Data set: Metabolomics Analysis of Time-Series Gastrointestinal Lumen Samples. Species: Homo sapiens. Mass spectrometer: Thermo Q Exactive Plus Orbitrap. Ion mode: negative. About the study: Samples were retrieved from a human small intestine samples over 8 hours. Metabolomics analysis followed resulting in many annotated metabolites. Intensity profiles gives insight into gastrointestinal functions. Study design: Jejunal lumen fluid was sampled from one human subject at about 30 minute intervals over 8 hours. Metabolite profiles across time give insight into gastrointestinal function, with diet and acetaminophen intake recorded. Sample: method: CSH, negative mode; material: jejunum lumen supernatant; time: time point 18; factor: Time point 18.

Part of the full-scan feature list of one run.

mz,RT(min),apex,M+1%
449.1274,0.44,3.6e5,-
470.2860,0.44,3.2e5,-
580.2894,0.45,4.5e5,-
124.5744,0.45,4.4e5,-
462.2836,0.45,3.7e5,-
124.8226,0.45,2.0e5,-
227.2001,0.45,1.1e5,-
121.0277,0.46,4.3e5,-
546.2813,0.46,3.2e5,-
513.3052,0.46,2.5e5,-
283.1089,0.47,6.9e5,-
504.3308,0.47,6.1e5,-
309.1692,0.47,6.0e5,-
612.3101,0.47,4.9e5,-
490.3151,0.47,4.4e5,-
223.0185,0.48,4.0e5,-
213.1480,0.48,2.9e5,-
377.2709,0.48,2.6e5,-
555.2963,0.49,3.9e5,-
305.0215,0.49,2.8e5,-
377.0839,0.49,2.6e5,-
345.0140,0.49,9.4e4,-
513.2869,0.50,3.7e5,-
480.2766,0.50,1.6e5,-
387.0245,0.50,1.2e5,-
141.0466,0.50,1.0e5,-
551.3021,0.51,6.5e5,-
239.1274,0.51,3.2e5,-
150.0001,0.51,1.6e5,-
299.0046,0.51,1.2e5,-
215.0312,0.51,1.2e5,-
125.8981,0.51,1.1e5,-
557.3125,0.51,1.6e5,-
177.9473,0.51,9.8e4,-
155.1060,0.52,1.7e5,-
236.9150,0.52,1.3e5,-
549.2868,0.52,1.1e5,-
143.1059,0.53,2.7e5,-
282.2506,0.53,1.2e5,-
418.9109,0.53,1.2e5,-
132.8660,0.53,1.0e5,-
495.2764,0.53,8.6e4,-
176.9476,0.54,6.6e5,-
494.2921,0.54,3.4e5,-
212.9257,0.54,2.6e5,-
421.2667,0.54,1.3e5,-
147.9447,0.54,9.7e4,-
236.9700,0.54,8.5e4,-
373.0082,0.54,8.3e4,-
375.2400,0.55,4.0e5,-
249.1482,0.55,3.2e5,-
402.2592,0.55,2.0e5,-
283.1360,0.55,1.4e5,-
377.2370,0.55,1.3e5,-
291.0060,0.55,8.8e4,-
215.0811,0.55,8.6e4,-
178.9435,0.55,1.4e5,-
235.9518,0.55,8.1e4,-
288.9073,0.56,3.5e5,-
156.9417,0.56,3.4e5,-
143.0485,0.56,3.0e5,-
335.2212,0.56,2.6e5,31
541.3177,0.56,2.1e5,-
275.1642,0.57,1.8e5,-
212.0990,0.57,1.6e5,-
175.9515,0.57,1.3e5,-
137.0257,0.57,1.3e5,-
268.9000,0.57,1.1e5,-
577.3722,0.57,7.9e4,-
169.1217,0.57,2.0e5,-
270.8968,0.57,7.9e4,-
286.9105,0.58,6.5e5,-
234.9193,0.58,4.0e5,-
292.8900,0.58,2.9e5,-
364.8872,0.58,1.6e5,-
287.9099,0.58,1.0e5,-
140.9847,0.58,7.3e4,-
445.1847,0.59,2.1e5,-
381.2263,0.59,9.6e4,-
241.1793,0.59,8.2e4,-
212.0134,0.60,6.3e5,-
359.1825,0.60,2.4e5,-
309.1517,0.60,1.7e5,-
223.0266,0.61,1.4e5,-
312.8966,0.61,1.1e5,-
471.1156,0.62,2.7e5,-
379.1542,0.62,2.2e5,-
239.0582,0.62,2.0e5,-
135.0341,0.62,1.9e5,-
355.1100,0.62,9.7e4,-
213.1359,0.62,1.1e5,-
294.8863,0.62,8.4e4,-
136.9350,0.63,8.8e4,-
300.9107,0.64,9.1e4,-
262.0198,0.65,1.1e5,-
297.9960,0.65,9.9e4,-
119.0233,0.65,7.9e4,-
171.1374,0.66,6.4e5,-
174.9604,0.66,8.4e4,-
135.0341,0.67,2.0e5,-
